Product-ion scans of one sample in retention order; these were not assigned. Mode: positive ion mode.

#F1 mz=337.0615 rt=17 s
m/z: 337.061; 204.024; 132.003; 279.056; 203.076; 175.045; 138.052; 146.019; 247.066; 217.056
RelativeIntensity: 999; 297; 181; 171; 149; 94; 66; 65; 65; 62

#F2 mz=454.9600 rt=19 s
m/z: 396.990; 418.981; 80.948; 96.922; 331.045; 397.993; 112.896; 381.026; 306.712; 208.874
RelativeIntensity: 999; 549; 399; 148; 133; 69; 54; 48; 45; 36

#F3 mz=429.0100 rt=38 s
m/z: 136.062; 331.045; 287.055; 243.065; 225.055; 137.065; 305.066; 332.045; 56.965; 58.965
RelativeIntensity: 999; 399; 183; 130; 71; 71; 65; 39; 30; 26

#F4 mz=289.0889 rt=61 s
m/z: 289.089; 261.055; 279.064; 231.083; 126.091; 283.142; 243.045
RelativeIntensity: 999; 868; 303; 110; 90; 73; 69

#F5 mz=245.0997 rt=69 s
m/z: 245.100; 198.113; 114.066; 169.086; 164.015; 164.829
RelativeIntensity: 999; 143; 112; 101; 65; 63

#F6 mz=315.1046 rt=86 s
m/z: 315.105; 216.124; 182.042; 159.064; 127.869; 94.976; 69.056
RelativeIntensity: 999; 322; 90; 69; 68; 65; 51

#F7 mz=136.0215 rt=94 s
m/z: 136.021; 56.965; 76.933; 94.065; 90.948; 122.092; 65.059; 103.958; 58.046
RelativeIntensity: 999; 135; 29; 29; 28; 26; 25; 24; 21

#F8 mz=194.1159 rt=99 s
m/z: 194.117; 135.044; 58.066; 188.923; 123.005; 129.117
RelativeIntensity: 999; 468; 154; 20; 11; 10

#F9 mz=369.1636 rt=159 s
m/z: 309.130; 204.138; 310.135; 324.968; 89.100
RelativeIntensity: 999; 125; 57; 32; 26

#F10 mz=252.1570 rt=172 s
m/z: 252.157; 234.149; 233.769; 78.893; 73.944
RelativeIntensity: 999; 106; 61; 45; 44

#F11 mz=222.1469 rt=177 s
m/z: 222.147; 190.123; 209.138; 92.049; 53.043
RelativeIntensity: 999; 353; 22; 20; 15

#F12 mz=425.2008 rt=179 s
m/z: 425.201; 365.167; 322.161; 83.022; 98.038; 215.935
RelativeIntensity: 999; 734; 149; 56; 44; 41

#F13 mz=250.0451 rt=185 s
m/z: 250.044; 232.170; 199.074; 95.117
RelativeIntensity: 999; 841; 99; 92

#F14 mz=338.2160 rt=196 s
m/z: 278.184; 338.218; 294.007; 85.936; 249.780; 116.840
RelativeIntensity: 999; 607; 201; 151; 148; 141

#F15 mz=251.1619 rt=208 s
m/z: 251.161; 229.076; 120.849; 246.164; 85.907; 131.094
RelativeIntensity: 999; 44; 16; 16; 14; 14

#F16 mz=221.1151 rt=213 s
m/z: 221.115; 90.977; 156.969; 84.960; 175.148; 177.962; 178.948
RelativeIntensity: 999; 220; 112; 59; 57; 56; 55

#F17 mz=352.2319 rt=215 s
m/z: 352.232; 292.199; 249.193; 281.784; 66.087
RelativeIntensity: 999; 947; 280; 65; 58

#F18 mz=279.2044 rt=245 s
m/z: 279.204; 80.948; 118.064; 121.098; 58.950
RelativeIntensity: 999; 184; 32; 28; 25

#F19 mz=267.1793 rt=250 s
m/z: 267.179; 207.147; 83.022; 131.028; 99.048; 220.888
RelativeIntensity: 999; 254; 133; 13; 12; 11

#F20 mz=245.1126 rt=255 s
m/z: 245.112; 228.230; 88.076; 217.869; 94.942; 106.086; 57.070; 61.995
RelativeIntensity: 999; 748; 547; 460; 452; 450; 399; 334

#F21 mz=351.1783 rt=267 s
m/z: 351.178; 227.976; 301.125; 271.942; 69.045
RelativeIntensity: 999; 49; 49; 43; 40

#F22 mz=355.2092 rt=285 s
m/z: 355.209; 187.906
RelativeIntensity: 999; 70

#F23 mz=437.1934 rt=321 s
m/z: 437.194; 120.899; 406.825; 106.065
RelativeIntensity: 999; 46; 42; 39

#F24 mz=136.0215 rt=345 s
m/z: 136.021; 107.086; 70.942; 93.070; 88.952; 67.055; 96.068; 95.085; 81.070; 111.968
RelativeIntensity: 999; 34; 32; 30; 25; 23; 23; 22; 22; 22

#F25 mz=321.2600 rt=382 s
m/z: 321.264; 157.834; 144.864; 65.929; 57.923
RelativeIntensity: 999; 125; 123; 113; 110

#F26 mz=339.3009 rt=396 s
m/z: 339.301; 297.289; 95.086; 280.260; 81.070; 109.101; 330.715; 97.101; 130.855; 136.148
RelativeIntensity: 999; 144; 117; 108; 105; 75; 64; 63; 61; 59

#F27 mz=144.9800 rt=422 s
m/z: 121.966; 62.929; 103.956; 144.982
RelativeIntensity: 999; 180; 132; 34

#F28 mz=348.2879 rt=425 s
m/z: 348.287; 245.988; 239.027; 145.116; 75.914
RelativeIntensity: 999; 64; 63; 58; 51

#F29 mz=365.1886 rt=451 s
m/z: 301.146; 319.156; 281.119; 299.129; 283.136; 279.104; 302.148; 320.159; 337.167; 72.937
RelativeIntensity: 999; 929; 393; 349; 174; 128; 72; 60; 58; 54

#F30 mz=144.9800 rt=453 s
m/z: 121.966; 62.929; 103.955; 144.982
RelativeIntensity: 999; 194; 139; 31

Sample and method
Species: Mus musculus
Mass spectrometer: Q Exactive
Treatment: vehicle (borate-buffered saline)
Method: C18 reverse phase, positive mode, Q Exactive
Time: day 64
Strain: C57BL/6N
Latitude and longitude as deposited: 40.10 N, 107.25 W
Material: blood plasma
Setting: chronic disruption of rhythms
Social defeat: yes
Title: ONR Primary - plasma
Tags: GNPS, sleep, metabolomics
